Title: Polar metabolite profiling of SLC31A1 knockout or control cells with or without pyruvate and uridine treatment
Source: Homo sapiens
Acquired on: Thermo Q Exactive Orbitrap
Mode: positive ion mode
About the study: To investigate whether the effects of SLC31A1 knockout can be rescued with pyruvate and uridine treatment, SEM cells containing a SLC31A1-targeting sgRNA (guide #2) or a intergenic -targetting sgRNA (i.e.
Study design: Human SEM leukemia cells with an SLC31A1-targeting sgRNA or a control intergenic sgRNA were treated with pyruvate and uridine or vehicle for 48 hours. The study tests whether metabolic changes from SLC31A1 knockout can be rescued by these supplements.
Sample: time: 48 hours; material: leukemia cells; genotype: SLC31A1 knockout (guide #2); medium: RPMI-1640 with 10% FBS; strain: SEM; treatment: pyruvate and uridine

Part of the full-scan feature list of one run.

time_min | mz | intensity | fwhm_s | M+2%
10.65 | 496.110 | 3.7e4 | 15 | -
10.67 | 350.070 | 2.3e5 | 59 | -
10.67 | 258.061 | 1.6e5 | 29 | -
10.67 | 277.055 | 1.3e5 | 41 | -
10.67 | 331.076 | 1.3e5 | 24 | -
10.67 | 428.073 | 1.3e5 | 12 | -
10.67 | 349.087 | 1.2e5 | 24 | -
10.67 | 313.066 | 1.1e5 | 20 | -
10.67 | 155.082 | 1.0e5 | 63 | -
10.67 | 201.039 | 9.8e4 | 17 | -
10.67 | 407.080 | 9.7e4 | 168 | -
10.67 | 273.037 | 9.5e4 | 12 | -
10.67 | 310.076 | 9.5e4 | 73 | -
10.67 | 441.065 | 9.4e4 | 27 | -
10.67 | 378.102 | 8.2e4 | 56 | -
10.67 | 241.067 | 6.5e4 | 26 | -
10.67 | 173.044 | 5.7e4 | 12 | -
10.67 | 396.093 | 4.8e4 | 14 | -
10.67 | 556.148 | 4.6e4 | 102 | -
10.67 | 438.135 | 4.6e4 | 8 | -
10.67 | 346.123 | 4.5e4 | 11 | -
10.67 | 168.011 | 4.4e4 | 18 | -
10.67 | 146.045 | 4.4e4 | 33 | -
10.67 | 241.034 | 4.3e4 | 38 | -
10.67 | 315.070 | 3.9e4 | 18 | -
10.70 | 330.102 | 3.6e5 | 14 | -
10.70 | 335.058 | 3.4e5 | 12 | -
10.70 | 128.034 | 2.2e5 | 18 | -
10.70 | 387.063 | 1.2e5 | 30 | -
10.70 | 387.033 | 5.8e4 | 26 | -
10.70 | 486.125 | 5.0e4 | 17 | -
10.70 | 216.050 | 4.7e4 | 20 | -
10.70 | 398.071 | 4.4e4 | 11 | -
10.70 | 506.113 | 3.9e4 | 21 | -
10.70 | 154.098 | 3.5e4 | 27 | -
10.70 | 171.186 | 3.4e4 | 6 | -
10.72 | 141.018 | 3.0e5 | 14 | -
10.72 | 597.999 | 6.9e4 | 20 | -
10.72 | 185.044 | 6.0e4 | 23 | -
10.72 | 168.066 | 3.4e4 | 18 | -
10.75 | 589.043 | 3.1e5 | 12 | -
10.75 | 295.065 | 2.5e5 | 14 | -
10.75 | 279.070 | 1.4e5 | 43 | -
10.75 | 567.059 | 1.3e5 | 14 | -
10.75 | 155.034 | 9.7e4 | 23 | -
10.75 | 348.091 | 8.2e4 | 52 | -
10.75 | 317.060 | 8.0e4 | 18 | -
10.75 | 180.050 | 6.2e4 | 12 | -
10.75 | 447.074 | 6.0e4 | 86 | -
10.75 | 358.133 | 5.7e4 | 11 | -
10.75 | 464.101 | 5.1e4 | 14 | -
10.75 | 376.133 | 4.8e4 | 36 | -
10.75 | 426.068 | 3.6e4 | 8 | -
10.75 | 208.154 | 3.0e4 | 11 | -
10.77 | 261.060 | 2.0e5 | 27 | -
10.77 | 231.050 | 1.0e5 | 26 | -
10.77 | 746.095 | 9.0e4 | 12 | -
10.77 | 480.133 | 4.3e4 | 76 | -
10.77 | 343.064 | 4.2e4 | 35 | -
10.80 | 391.043 | 1.0e5 | 17 | -
10.80 | 988.087 | 5.5e4 | 9 | -
10.80 | 344.107 | 4.8e4 | 33 | -
10.80 | 303.070 | 4.7e4 | 66 | -
10.80 | 737.991 | 4.4e4 | 9 | -
10.80 | 241.155 | 3.1e4 | 12 | -
10.82 | 809.006 | 4.0e5 | 12 | -
10.82 | 508.002 | 3.4e5 | 18 | -
10.82 | 363.091 | 2.1e5 | 58 | -
10.82 | 381.081 | 1.9e5 | 24 | -
10.82 | 97.027 | 1.8e5 | 15 | -
10.82 | 830.989 | 1.6e5 | 12 | -
10.82 | 634.997 | 1.5e5 | 15 | -
10.82 | 529.971 | 1.1e5 | 17 | -
10.82 | 570.996 | 9.8e4 | 18 | -
10.82 | 345.080 | 8.8e4 | 40 | -
10.82 | 442.964 | 8.4e4 | 18 | -
10.82 | 464.974 | 7.3e4 | 18 | -
10.82 | 292.982 | 6.9e4 | 15 | -
10.82 | 993.040 | 6.7e4 | 11 | -
10.82 | 274.972 | 5.9e4 | 12 | -
10.82 | 363.067 | 4.8e4 | 18 | -
10.82 | 452.321 | 4.7e4 | 180 | -
10.82 | 524.955 | 4.7e4 | 9 | -
10.82 | 316.065 | 4.7e4 | 82 | -
10.82 | 422.064 | 4.3e4 | 9 | -
10.82 | 286.076 | 3.6e4 | 17 | -
10.82 | 163.133 | 3.4e4 | 11 | -
10.85 | 97.028 | 3.8e5 | 15 | -
10.85 | 468.004 | 3.4e5 | 15 | 17
10.85 | 826.034 | 1.6e5 | 12 | -
10.85 | 480.097 | 1.1e5 | 20 | -
10.85 | 523.129 | 6.8e4 | 53 | -
10.85 | 307.032 | 6.2e4 | 12 | -
10.85 | 227.066 | 5.9e4 | 15 | -
10.85 | 486.015 | 5.8e4 | 12 | -
10.85 | 113.035 | 5.6e4 | 17 | -
10.85 | 399.103 | 5.3e4 | 46 | -
10.85 | 404.980 | 4.0e4 | 8 | -
10.85 | 290.268 | 3.5e4 | 9 | -
10.85 | 127.050 | 3.3e4 | 11 | -
10.87 | 463.071 | 2.4e5 | 17 | -
10.87 | 335.071 | 1.3e5 | 17 | -
10.87 | 448.972 | 7.8e4 | 23 | -
10.87 | 311.108 | 5.3e4 | 29 | -
10.87 | 450.066 | 4.6e4 | 12 | -
10.87 | 422.005 | 3.8e4 | 8 | -
10.87 | 302.098 | 3.3e4 | 8 | -
10.90 | 280.066 | 1.4e5 | 18 | -
10.90 | 463.107 | 1.0e5 | 43 | -
10.90 | 768.060 | 1.0e5 | 12 | -
10.90 | 338.003 | 9.9e4 | 14 | -
10.90 | 292.066 | 6.8e4 | 44 | -
10.90 | 485.053 | 6.5e4 | 18 | -
10.90 | 374.091 | 4.7e4 | 58 | -
10.90 | 337.019 | 4.4e4 | 14 | -
10.90 | 84.064 | 2.8e4 | 14 | -
10.93 | 152.057 | 3.3e5 | 12 | -
10.93 | 177.051 | 3.0e5 | 11 | -
10.93 | 134.045 | 2.2e5 | 12 | -
10.93 | 370.096 | 9.9e4 | 29 | -
10.93 | 164.055 | 9.8e4 | 15 | -
10.93 | 407.128 | 6.6e4 | 18 | -
10.93 | 199.032 | 5.4e4 | 6 | -
10.93 | 538.084 | 3.8e4 | 6 | -
10.93 | 277.066 | 3.5e4 | 14 | -
10.93 | 115.050 | 3.5e4 | 11 | -
10.95 | 247.056 | 1.3e5 | 12 | -
10.95 | 359.069 | 1.1e5 | 12 | -
10.95 | 452.102 | 8.7e4 | 108 | -
10.95 | 334.087 | 5.1e4 | 12 | -
10.95 | 309.092 | 5.1e4 | 26 | -
10.95 | 260.197 | 4.6e4 | 11 | -
10.95 | 175.181 | 3.6e4 | 23 | -
10.95 | 205.155 | 3.5e4 | 11 | -
10.95 | 384.112 | 3.3e4 | 23 | -
10.95 | 290.087 | 3.2e4 | 21 | -
10.95 | 398.127 | 3.1e4 | 17 | -
10.98 | 303.047 | 1.2e5 | 14 | -
10.98 | 386.046 | 1.1e5 | 12 | -
10.98 | 420.084 | 6.5e4 | 70 | -
10.98 | 394.095 | 5.3e4 | 61 | -
10.98 | 147.055 | 3.4e4 | 347 | -
10.98 | 114.055 | 3.3e4 | 12 | -
11.00 | 333.043 | 1.2e5 | 66 | -
11.00 | 201.087 | 3.4e4 | 14 | -
11.00 | 443.065 | 3.3e4 | 8 | -
11.03 | 375.113 | 1.2e5 | 12 | -
11.03 | 229.045 | 1.0e5 | 15 | -
11.03 | 319.112 | 7.2e4 | 14 | -
11.03 | 417.064 | 5.5e4 | 144 | -
11.03 | 321.081 | 4.4e4 | 50 | -
11.03 | 538.141 | 4.1e4 | 55 | -
11.03 | 261.037 | 3.9e4 | 8 | -
11.03 | 171.186 | 3.5e4 | 304 | -
11.03 | 464.138 | 3.5e4 | 6 | -
11.03 | 209.044 | 3.3e4 | 21 | -
11.03 | 240.142 | 2.9e4 | 15 | -
11.03 | 143.040 | 2.8e4 | 20 | -
11.05 | 475.068 | 1.9e5 | 17 | -
11.05 | 524.124 | 1.6e5 | 20 | -
11.05 | 330.081 | 7.5e4 | 14 | -
11.05 | 379.086 | 7.0e4 | 135 | -
11.05 | 498.145 | 5.5e4 | 32 | -
11.05 | 503.102 | 5.4e4 | 50 | -
11.05 | 463.088 | 4.4e4 | 9 | -
11.05 | 489.085 | 4.2e4 | 25 | -
11.05 | 386.091 | 3.7e4 | 25 | -
11.05 | 529.080 | 3.7e4 | 6 | -
11.05 | 282.082 | 3.1e4 | 11 | -
11.08 | 243.050 | 2.6e5 | 12 | -
11.08 | 381.042 | 1.8e5 | 14 | -
11.08 | 350.155 | 1.6e5 | 12 | -
11.08 | 325.076 | 1.5e5 | 17 | -
11.08 | 435.075 | 1.1e5 | 21 | -
11.08 | 381.102 | 7.9e4 | 69 | -
11.08 | 744.079 | 5.9e4 | 11 | -
11.08 | 299.037 | 5.8e4 | 53 | -
11.08 | 425.083 | 5.5e4 | 17 | -
11.08 | 287.087 | 5.3e4 | 14 | -
11.08 | 195.029 | 4.5e4 | 49 | -
11.08 | 372.091 | 4.4e4 | 14 | -
11.08 | 153.018 | 3.3e4 | 9 | -
11.10 | 327.079 | 3.4e5 | 12 | -
11.10 | 388.144 | 1.7e5 | 14 | -
11.10 | 252.993 | 1.2e5 | 28 | -
11.10 | 470.079 | 8.5e4 | 12 | -
11.10 | 112.049 | 6.6e4 | 17 | -
11.10 | 343.053 | 6.1e4 | 11 | -
11.10 | 206.114 | 5.7e4 | 31 | -
11.10 | 473.132 | 4.8e4 | 47 | -
11.10 | 462.145 | 4.7e4 | 17 | -
11.10 | 342.081 | 3.8e4 | 6 | -
11.10 | 158.045 | 3.5e4 | 15 | -
11.10 | 136.039 | 3.2e4 | 49 | -
11.10 | 253.034 | 2.8e4 | 8 | -
11.13 | 355.097 | 6.3e4 | 24 | -
11.13 | 265.055 | 6.3e4 | 12 | -
11.13 | 412.107 | 5.9e4 | 57 | -
11.13 | 404.080 | 2.8e4 | 15 | -
11.16 | 181.008 | 1.2e5 | 29 | -
11.16 | 353.086 | 7.5e4 | 18 | -
11.16 | 330.029 | 7.1e4 | 28 | -
11.16 | 634.012 | 4.5e4 | 8 | -
11.16 | 423.123 | 3.7e4 | 26 | -
11.16 | 95.060 | 3.0e4 | 44 | -
11.16 | 227.183 | 2.8e4 | 11 | -
11.18 | 426.006 | 3.8e5 | 17 | -
11.18 | 112.051 | 1.9e5 | 14 | -
11.18 | 808.020 | 5.1e4 | 14 | -
11.18 | 441.980 | 4.0e4 | 9 | -
11.18 | 392.061 | 3.0e4 | 8 | -
11.18 | 214.180 | 2.8e4 | 17 | -
11.21 | 249.108 | 3.9e5 | 6 | -
11.21 | 258.110 | 2.7e5 | 6 | -
11.21 | 247.092 | 2.2e5 | 6 | -
11.21 | 203.103 | 1.4e5 | 11 | -
11.21 | 467.020 | 1.1e5 | 15 | -
11.21 | 201.087 | 7.5e4 | 18 | -
11.21 | 807.038 | 7.2e4 | 8 | -
11.21 | 186.095 | 6.9e4 | 9 | -
11.21 | 542.116 | 4.5e4 | 18 | -
11.21 | 560.123 | 4.1e4 | 21 | -
11.21 | 482.002 | 3.6e4 | 8 | -
11.21 | 127.050 | 3.6e4 | 60 | -
11.21 | 183.076 | 3.6e4 | 9 | -
11.21 | 143.082 | 3.5e4 | 23 | -
11.21 | 177.066 | 3.2e4 | 25 | -
11.23 | 354.083 | 2.3e5 | 20 | -
11.23 | 427.098 | 6.6e4 | 21 | -
11.23 | 463.991 | 5.3e4 | 14 | -
11.23 | 445.109 | 4.2e4 | 23 | -
11.23 | 116.107 | 3.2e4 | 29 | -
11.23 | 115.050 | 3.1e4 | 225 | -
11.26 | 346.087 | 1.8e5 | 17 | -
11.26 | 706.220 | 1.1e5 | 61 | -
11.26 | 359.038 | 5.6e4 | 18 | -
11.26 | 450.066 | 4.1e4 | 17 | -
11.26 | 465.084 | 3.8e4 | 83 | -
11.28 | 617.818 | 9.4e4 | 37 | -
11.28 | 202.119 | 5.2e4 | 28 | -
11.28 | 216.050 | 3.9e4 | 47 | -
11.28 | 290.146 | 3.8e4 | 8 | -
11.28 | 98.096 | 3.4e4 | 58 | -
11.31 | 706.077 | 1.6e5 | 28 | -
11.31 | 383.092 | 1.1e5 | 29 | -
11.31 | 746.095 | 1.0e5 | 32 | -
11.31 | 706.364 | 9.6e4 | 14 | -
11.31 | 291.032 | 5.3e4 | 14 | -
11.31 | 430.119 | 4.9e4 | 46 | -
11.31 | 988.509 | 4.0e4 | 38 | -
11.31 | 478.087 | 3.9e4 | 38 | -
11.31 | 496.110 | 3.6e4 | 9 | -
11.31 | 512.123 | 2.8e4 | 15 | -
11.33 | 618.069 | 1.4e5 | 28 | -
11.33 | 328.087 | 1.3e5 | 23 | -
11.33 | 645.127 | 1.2e5 | 17 | -
11.33 | 175.144 | 8.1e4 | 17 | -
11.33 | 988.108 | 7.6e4 | 12 | -
11.33 | 458.113 | 7.1e4 | 113 | -
11.33 | 521.113 | 6.4e4 | 81 | -
11.33 | 460.129 | 5.6e4 | 57 | -
11.33 | 302.097 | 5.3e4 | 21 | -
11.33 | 267.119 | 5.3e4 | 23 | -
11.33 | 422.091 | 4.6e4 | 89 | -
11.33 | 329.048 | 4.1e4 | 40 | -
11.33 | 229.034 | 3.3e4 | 9 | -
11.36 | 507.097 | 1.5e5 | 17 | -
11.36 | 247.045 | 1.2e5 | 18 | -
11.36 | 236.124 | 9.9e4 | 20 | -
11.36 | 344.107 | 9.5e4 | 15 | -
11.36 | 484.276 | 9.0e4 | 17 | -
11.36 | 705.934 | 8.5e4 | 29 | -
11.36 | 618.319 | 6.7e4 | 28 | -
11.36 | 434.091 | 6.3e4 | 83 | -
11.36 | 234.061 | 5.8e4 | 21 | -
11.36 | 171.029 | 5.3e4 | 40 | -
11.36 | 988.309 | 5.0e4 | 31 | -
11.36 | 823.759 | 5.0e4 | 29 | -
11.36 | 384.112 | 3.8e4 | 29 | -
11.36 | 303.032 | 3.4e4 | 9 | -
11.36 | 129.066 | 3.3e4 | 8 | -
11.36 | 338.119 | 3.1e4 | 20 | -
11.36 | 425.092 | 3.0e4 | 11 | -
11.36 | 110.060 | 2.8e4 | 31 | -
11.38 | 249.108 | 3.8e5 | 6 | -
11.38 | 242.642 | 3.5e5 | 15 | -
11.38 | 319.076 | 1.9e5 | 14 | -
11.38 | 617.944 | 1.4e5 | 18 | -
11.38 | 618.194 | 1.0e5 | 21 | -
11.38 | 706.507 | 8.7e4 | 12 | -
11.38 | 369.052 | 5.6e4 | 25 | -
11.38 | 282.082 | 3.8e4 | 18 | -
11.38 | 618.146 | 3.6e4 | 14 | -
11.38 | 231.061 | 3.4e4 | 8 | -
11.38 | 287.039 | 3.3e4 | 14 | -
11.38 | 132.102 | 3.2e4 | 371 | -
11.41 | 443.050 | 3.4e5 | 12 | -
11.41 | 247.056 | 1.9e5 | 17 | -
11.41 | 165.051 | 1.6e5 | 17 | -
11.41 | 143.154 | 1.2e5 | 488 | -
11.41 | 323.045 | 9.2e4 | 12 | -
11.41 | 460.078 | 8.1e4 | 12 | -
11.41 | 197.023 | 7.8e4 | 14 | -
11.41 | 200.041 | 7.2e4 | 15 | -
11.41 | 823.592 | 6.2e4 | 34 | -
11.41 | 486.125 | 6.0e4 | 26 | -
11.41 | 506.076 | 5.7e4 | 9 | -
11.41 | 705.791 | 5.2e4 | 20 | -
11.41 | 190.035 | 4.6e4 | 78 | -
11.41 | 289.066 | 4.2e4 | 9 | -
11.41 | 485.090 | 3.6e4 | 40 | -
11.41 | 154.098 | 3.6e4 | 26 | -
11.41 | 310.112 | 3.5e4 | 11 | -
11.41 | 211.003 | 3.2e4 | 12 | -
11.41 | 252.029 | 3.1e4 | 11 | -
11.41 | 330.990 | 2.9e4 | 9 | -
11.44 | 236.052 | 3.6e5 | 14 | 14
11.44 | 213.036 | 1.6e5 | 14 | -
11.44 | 465.032 | 1.4e5 | 14 | -
11.44 | 238.038 | 1.3e5 | 12 | -
11.44 | 315.067 | 1.2e5 | 14 | -
11.44 | 254.062 | 1.1e5 | 15 | -
11.44 | 165.068 | 1.0e5 | 17 | -
11.44 | 82.014 | 8.5e4 | 17 | -
11.44 | 124.041 | 7.7e4 | 12 | -
11.44 | 274.041 | 7.3e4 | 14 | -
11.44 | 225.072 | 5.9e4 | 32 | -
11.44 | 207.061 | 5.1e4 | 25 | -
11.44 | 196.025 | 5.0e4 | 11 | -
11.44 | 141.051 | 4.8e4 | 20 | -
11.44 | 372.016 | 4.4e4 | 11 | -
11.44 | 257.006 | 4.3e4 | 18 | -
11.44 | 270.002 | 3.8e4 | 11 | -
11.44 | 461.358 | 3.4e4 | 73 | -
11.44 | 207.124 | 3.4e4 | 239 | -
11.44 | 241.067 | 3.3e4 | 11 | -
11.46 | 194.030 | 5.5e4 | 12 | -
11.46 | 331.065 | 3.4e4 | 28 | -
11.49 | 363.053 | 1.1e5 | 38 | -
11.49 | 255.009 | 6.2e4 | 23 | -
11.49 | 348.055 | 5.5e4 | 26 | -
11.49 | 117.114 | 5.0e4 | 21 | -
11.49 | 207.109 | 4.8e4 | 15 | -
11.49 | 286.055 | 4.7e4 | 23 | -
11.49 | 156.991 | 4.3e4 | 14 | -
11.49 | 987.908 | 4.1e4 | 15 | -
11.51 | 428.082 | 3.5e5 | 21 | -
11.51 | 203.150 | 3.2e5 | 18 | -
11.51 | 410.072 | 1.5e5 | 38 | -
11.51 | 190.119 | 1.3e5 | 49 | -
11.51 | 174.998 | 8.0e4 | 25 | -
11.51 | 388.047 | 5.6e4 | 15 | -
11.51 | 409.076 | 4.5e4 | 37 | -
11.51 | 404.117 | 4.4e4 | 15 | -
11.51 | 467.114 | 3.9e4 | 72 | -
11.51 | 193.009 | 3.8e4 | 17 | -
11.51 | 264.054 | 3.3e4 | 8 | -
11.51 | 382.133 | 3.0e4 | 20 | -
11.51 | 84.064 | 2.8e4 | 187 | -
11.54 | 427.086 | 9.2e4 | 21 | -
11.54 | 445.096 | 7.8e4 | 76 | -
11.54 | 433.038 | 6.3e4 | 17 | -
11.54 | 211.019 | 6.1e4 | 21 | -
11.54 | 830.504 | 4.9e4 | 46 | -
11.54 | 557.125 | 4.5e4 | 14 | -
11.54 | 540.101 | 4.3e4 | 12 | -
11.56 | 376.086 | 1.6e5 | 21 | -
11.56 | 359.059 | 1.2e5 | 57 | -
11.56 | 490.140 | 9.6e4 | 34 | -
11.56 | 590.088 | 8.2e4 | 14 | -
11.56 | 617.692 | 5.3e4 | 41 | -
11.56 | 259.092 | 4.4e4 | 11 | -
11.59 | 180.087 | 3.3e5 | 72 | -
11.59 | 449.089 | 1.0e5 | 44 | -
11.59 | 220.093 | 9.1e4 | 12 | -
11.59 | 495.095 | 8.0e4 | 15 | -
11.59 | 616.158 | 5.4e4 | 14 | -
11.59 | 355.065 | 4.2e4 | 113 | -
11.59 | 300.068 | 3.4e4 | 6 | -
11.59 | 152.071 | 2.8e4 | 28 | -
11.59 | 279.091 | 2.8e4 | 17 | -
11.61 | 613.154 | 2.5e5 | 15 | 11
11.61 | 454.096 | 1.4e5 | 14 | -
11.61 | 343.065 | 6.7e4 | 17 | -
11.61 | 630.147 | 4.1e4 | 17 | -
11.61 | 294.227 | 2.9e4 | 18 | -
11.61 | 618.145 | 2.9e4 | 6 | -
11.64 | 619.162 | 3.2e5 | 12 | 10
11.64 | 409.096 | 2.5e5 | 54 | -
11.64 | 445.977 | 3.4e4 | 61 | -
11.64 | 572.143 | 3.1e4 | 75 | -
11.64 | 218.066 | 2.8e4 | 6 | -
11.67 | 245.077 | 1.2e5 | 15 | -
11.67 | 475.082 | 4.4e4 | 29 | -
11.67 | 142.939 | 4.2e4 | 8 | -
11.69 | 263.087 | 2.8e5 | 15 | -
11.69 | 411.112 | 2.6e5 | 23 | -
11.69 | 249.072 | 1.9e5 | 12 | -
11.69 | 340.122 | 1.1e5 | 14 | -
11.69 | 208.093 | 1.0e5 | 35 | -
